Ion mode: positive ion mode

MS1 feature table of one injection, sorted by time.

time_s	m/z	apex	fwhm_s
922	553.543	6.3e1	10
922	506.469	6.1e1	10
922	490.444	2.7e1	4
922	595.598	4.5e1	6
922	571.466	1.0e1	3
923	551.530	7.4e1	4
923	492.450	3.5e1	2
923	728.697	2.7e1	3
923	546.506	7.0e1	5
923	644.609	5.8e1	6
923	243.883	5.6e1	4
923	325.266	3.0e1	4
923	573.504	2.5e1	3
923	102.094	1.1e1	5
924	568.578	9.1e1	6
924	588.554	8.9e1	17
924	574.541	8.0e1	7
924	630.588	7.5e1	3
924	520.488	7.4e1	18
924	672.636	5.2e1	4
924	597.612	3.4e1	3
924	519.479	2.4e1	5
924	286.910	1.8e1	6
924	476.415	1.6e1	4
924	677.666	3.9e1	5
924	715.748	1.4e1	5
925	563.526	6.0e1	10
925	101.011	3.4e1	7
925	117.965	2.4e1	4
925	496.482	8.4e1	4
925	622.622	8.4e1	4
925	145.957	6.6e1	6
925	581.576	5.0e1	7
925	601.555	3.3e1	3
925	452.443	1.8e1	6
926	646.628	8.4e1	5
926	607.595	4.9e1	5
926	647.610	3.6e1	5
926	616.582	7.6e1	6
926	558.497	5.3e1	7
927	506.465	5.7e1	3
927	645.611	3.7e1	4
927	631.594	3.5e1	4
927	702.666	3.4e1	4
927	484.490	4.8e1	4
927	444.459	1.7e1	7
928	494.471	6.6e1	5
928	100.009	6.4e1	6
928	572.526	5.8e1	5
928	623.620	5.6e1	3
928	284.914	3.0e1	5
928	103.954	1.7e1	5
929	555.563	7.1e1	3
929	649.644	5.7e1	8
929	618.591	9.0e1	6
929	577.542	6.2e1	3
929	523.506	4.8e1	5
929	158.972	2.7e1	6
930	632.613	9.1e1	5
930	512.517	7.2e1	3
930	705.698	2.2e1	5
930	102.511	9.4e0	5
930	610.623	8.2e1	11
930	694.698	3.6e1	5
931	593.577	8.0e1	15
931	614.566	6.4e1	4
931	482.479	6.2e1	6
931	672.644	5.3e1	5
931	110.017	2.7e1	10
931	546.495	7.0e1	5
931	145.957	6.3e1	5
931	587.541	3.8e1	7
931	117.961	2.1e1	8
932	479.446	1.9e1	7
932	101.968	1.4e1	5
932	569.570	4.2e1	4
932	483.468	2.6e1	6
933	186.983	7.7e1	7
933	100.013	5.0e1	10
933	100.963	1.8e1	4
933	454.442	1.7e1	5
933	505.475	1.5e1	5
933	102.505	1.3e1	5
933	579.573	9.1e1	5
933	496.480	6.5e1	4
933	532.488	6.5e1	8
933	595.595	5.8e1	6
933	678.691	5.5e1	5
933	675.658	4.9e1	5
934	591.566	6.6e1	4
934	651.638	4.7e1	4
934	689.663	3.0e1	3
934	186.987	7.4e1	8
934	145.960	5.5e1	10
935	522.499	9.2e1	6
935	684.643	4.1e1	4
935	494.471	6.4e1	9
935	561.510	5.1e1	5
935	716.705	3.8e1	4
935	101.011	2.7e1	5
936	616.588	8.4e1	7
936	560.513	7.9e1	7
936	558.508	4.4e1	4
936	527.524	4.3e1	5
936	499.505	2.6e1	5
936	713.645	1.4e1	4
936	624.635	9.4e1	7
936	339.347	7.6e1	9
936	577.552	6.9e1	5
936	413.284	3.4e1	5
936	408.321	2.1e1	5
937	508.485	9.0e1	5
937	607.598	6.2e1	6
937	556.565	4.5e1	6
937	726.677	3.0e1	4
937	646.626	9.5e1	5
937	407.324	8.8e1	5
937	586.525	6.4e1	4
937	498.505	6.2e1	3
937	480.457	4.5e1	3
938	652.650	6.9e1	4
938	555.566	6.3e1	6
938	690.687	6.1e1	3
938	570.580	5.0e1	4
938	499.495	2.5e1	6
938	582.595	9.3e1	10
938	672.642	7.6e1	5
939	676.681	6.9e1	5
939	649.655	4.8e1	5
939	115.968	3.1e1	5
939	603.561	5.7e1	7
939	600.532	4.4e1	3
939	136.027	2.4e1	6
940	601.563	4.6e1	3
940	516.432	2.8e1	4
940	110.019	2.0e1	7
940	605.574	8.3e1	6
940	384.344	8.3e1	7
940	539.540	6.6e1	5
940	186.987	6.5e1	5
940	633.621	5.9e1	6
940	637.641	5.6e1	5
940	706.703	4.0e1	7
940	226.958	3.9e1	4
940	138.984	2.9e1	4
940	284.916	2.0e1	4
940	729.673	1.9e1	3
940	102.088	9.1e0	6
941	525.510	5.8e1	7
941	657.588	3.7e1	7
941	500.516	3.1e1	5
941	114.015	2.1e1	12
941	512.512	8.6e1	6
941	666.665	5.6e1	6
942	144.987	7.3e1	10
942	611.611	4.9e1	5
942	630.594	9.1e1	7
942	638.652	8.9e1	3
942	145.963	4.9e1	5
942	100.009	4.6e1	5
942	533.481	3.3e1	8
943	546.497	8.4e1	5
943	614.555	8.3e1	2
943	496.485	7.5e1	10
943	539.528	7.1e1	8
943	628.581	7.0e1	4
943	655.595	2.7e1	5
943	138.980	2.4e1	7
943	101.007	2.3e1	8
943	249.914	1.6e1	7
943	508.486	9.2e1	7
943	158.970	3.0e1	7
943	669.583	2.3e1	5
944	572.524	6.7e1	5
944	549.523	5.4e1	7
944	704.675	5.1e1	7
944	142.994	4.2e1	4
944	495.475	2.4e1	4
944	498.503	7.3e1	6
944	678.681	6.4e1	4
944	145.958	4.6e1	4
944	716.705	3.9e1	5
944	226.961	3.8e1	4
944	513.520	3.8e1	6
944	470.473	3.5e1	4
944	613.631	2.1e1	4
945	595.592	7.2e1	4
945	528.521	5.9e1	4
945	670.627	5.1e1	3
945	523.494	4.6e1	3
945	601.529	4.5e1	4
945	629.566	4.3e1	4
945	115.965	2.5e1	5
945	510.488	8.8e1	4
945	635.622	6.7e1	4
945	494.463	5.9e1	4
945	466.425	3.8e1	6
945	504.454	3.4e1	5
945	507.469	2.9e1	4
946	642.595	7.7e1	6
946	690.679	7.3e1	6
946	672.641	6.8e1	3
946	482.468	5.5e1	5
946	681.697	2.5e1	8
946	101.964	1.1e1	3
947	532.527	2.5e1	6
947	101.509	2.4e1	11
947	662.655	9.5e1	6
947	143.964	9.3e1	6
947	567.567	8.8e1	11
947	631.602	5.7e1	3
947	589.549	5.4e1	4
947	583.585	5.1e1	5
947	146.980	3.8e1	18
947	482.444	3.5e1	5
947	384.350	3.4e1	6
947	115.970	2.5e1	4
947	458.485	2.2e1	4
947	597.485	1.5e1	5
948	534.503	9.5e1	7
948	537.520	6.1e1	10
948	186.983	5.8e1	6
948	687.663	3.5e1	6
948	140.994	8.9e1	4
948	621.615	7.5e1	8
948	603.556	7.2e1	13
948	681.684	3.3e1	4
948	530.471	3.1e1	3
948	559.517	3.0e1	10
948	102.092	1.4e1	4
949	141.985	8.8e1	14
949	508.484	7.8e1	5
949	581.568	7.2e1	6
949	617.580	6.3e1	3
949	395.216	5.1e1	3
949	633.614	6.6e1	8
949	639.644	4.6e1	5
949	100.011	4.0e1	9
949	136.025	2.2e1	6
949	557.598	1.9e1	3
950	510.503	8.9e1	6
950	145.962	5.0e1	3
950	728.686	3.1e1	6
950	571.492	2.3e1	5
950	505.469	1.5e1	5
950	593.584	8.8e1	9
950	621.602	8.3e1	4
950	512.519	8.2e1	8
950	112.515	5.3e1	5
950	659.621	5.0e1	4
950	531.430	2.7e1	7
950	764.711	2.3e1	3
951	591.560	7.5e1	4
951	525.507	6.1e1	4
951	607.599	9.5e1	17
951	678.679	6.6e1	4
951	589.538	5.5e1	5
951	535.489	4.6e1	4
951	158.964	3.4e1	4
951	724.680	3.1e1	7
951	517.429	2.4e1	5
951	265.965	2.4e1	4
952	553.544	8.5e1	7
952	758.732	1.7e1	6
952	539.536	6.4e1	3
952	511.499	4.6e1	5
952	587.535	4.5e1	5
952	544.495	4.1e1	4
952	746.748	3.7e1	3
953	644.613	9.2e1	12
953	614.569	7.8e1	7
953	661.645	6.4e1	4
953	532.480	5.7e1	6
953	639.635	5.0e1	4
953	605.577	8.8e1	8
953	672.639	8.1e1	4
953	628.576	7.6e1	7
953	600.540	6.8e1	7
953	523.499	4.8e1	5
953	223.994	4.0e1	8
953	699.699	2.4e1	5
953	749.745	2.0e1	4
954	670.631	5.4e1	5
954	657.609	4.7e1	7
954	630.585	8.9e1	5
954	647.627	6.4e1	9
954	100.009	2.4e1	5
955	480.445	4.1e1	7
955	146.986	3.4e1	4
955	529.540	2.1e1	4
955	567.559	8.3e1	3
955	637.633	7.2e1	5
955	686.649	6.5e1	4
955	663.655	6.2e1	10
955	539.529	6.1e1	8
955	518.468	4.5e1	7
955	555.540	4.4e1	4
955	422.325	2.3e1	3
955	641.539	1.7e1	4
955	101.512	1.2e1	5
956	703.684	2.9e1	5
956	114.015	1.2e1	5
956	102.080	1.2e1	5
956	577.542	7.8e1	4
956	591.561	7.6e1	4
957	595.578	7.0e1	3
957	146.984	3.7e1	5
958	676.669	8.5e1	15
958	546.491	6.2e1	5
958	704.694	6.1e1	10
958	706.704	3.9e1	5
958	541.526	3.6e1	6
958	526.533	9.0e1	4
958	512.512	8.2e1	20
958	633.607	6.5e1	6
958	140.995	6.5e1	3
958	615.562	5.6e1	4
958	112.518	4.3e1	6
958	746.741	3.7e1	3
958	743.725	2.1e1	5
959	688.666	8.5e1	5
959	600.555	6.7e1	8
959	672.646	6.4e1	3
959	700.669	5.4e1	4
959	716.700	4.3e1	5
959	756.754	2.3e1	4
959	553.554	7.4e1	7
959	549.524	4.9e1	5
959	527.525	3.5e1	5
959	530.449	3.2e1	5
960	569.584	7.4e1	3
960	508.478	7.3e1	4
960	603.564	6.9e1	6
960	141.989	5.0e1	7
960	558.506	4.6e1	2
960	521.476	4.6e1	6
960	732.689	3.8e1	4
960	101.508	1.4e1	6
960	678.687	8.2e1	7
960	226.957	7.4e1	4
960	572.524	6.3e1	4
960	397.295	4.2e1	4
960	430.921	3.1e1	3
961	660.629	9.1e1	8
961	674.659	8.7e1	9
961	626.626	5.9e1	4
961	525.519	5.1e1	3
961	535.499	5.0e1	4
961	532.480	5.7e1	9
961	136.024	2.4e1	5
962	510.503	8.5e1	7
962	496.488	7.8e1	10
962	635.633	7.4e1	3
962	690.674	7.4e1	8
962	619.600	7.2e1	4
962	728.684	3.1e1	5
962	103.959	2.2e1	3
963	560.514	8.0e1	6
963	647.613	6.1e1	5
963	112.515	3.2e1	5
963	567.559	8.9e1	5
963	621.601	8.2e1	4
963	184.988	7.4e1	8
963	665.633	5.7e1	4
963	470.470	3.2e1	9
963	513.525	3.0e1	4
964	589.546	7.0e1	4
964	546.497	5.9e1	4
964	537.521	5.7e1	5
964	575.514	5.3e1	4
964	110.018	1.5e1	8
964	611.594	7.6e1	6
964	338.344	5.2e1	8
964	587.531	4.2e1	4
965	144.985	8.9e1	12
965	597.602	6.0e1	7
965	525.524	6.0e1	5
965	545.467	2.6e1	6
965	512.520	7.7e1	5
965	508.488	7.3e1	8
965	539.532	6.8e1	3
966	664.667	8.8e1	8
966	661.647	6.8e1	11
966	556.572	5.4e1	6
966	574.533	8.8e1	4
966	534.503	8.8e1	19
966	672.640	7.5e1	4
966	642.589	6.9e1	5
966	158.972	5.5e1	7
966	677.670	5.0e1	5
966	657.572	3.5e1	5
966	487.355	2.9e1	6
967	677.655	5.6e1	6
967	547.507	4.6e1	3
967	653.638	4.6e1	4
967	430.917	4.3e1	6
967	112.519	3.6e1	5
967	591.569	7.6e1	14
967	665.650	6.2e1	3
967	670.631	5.7e1	3
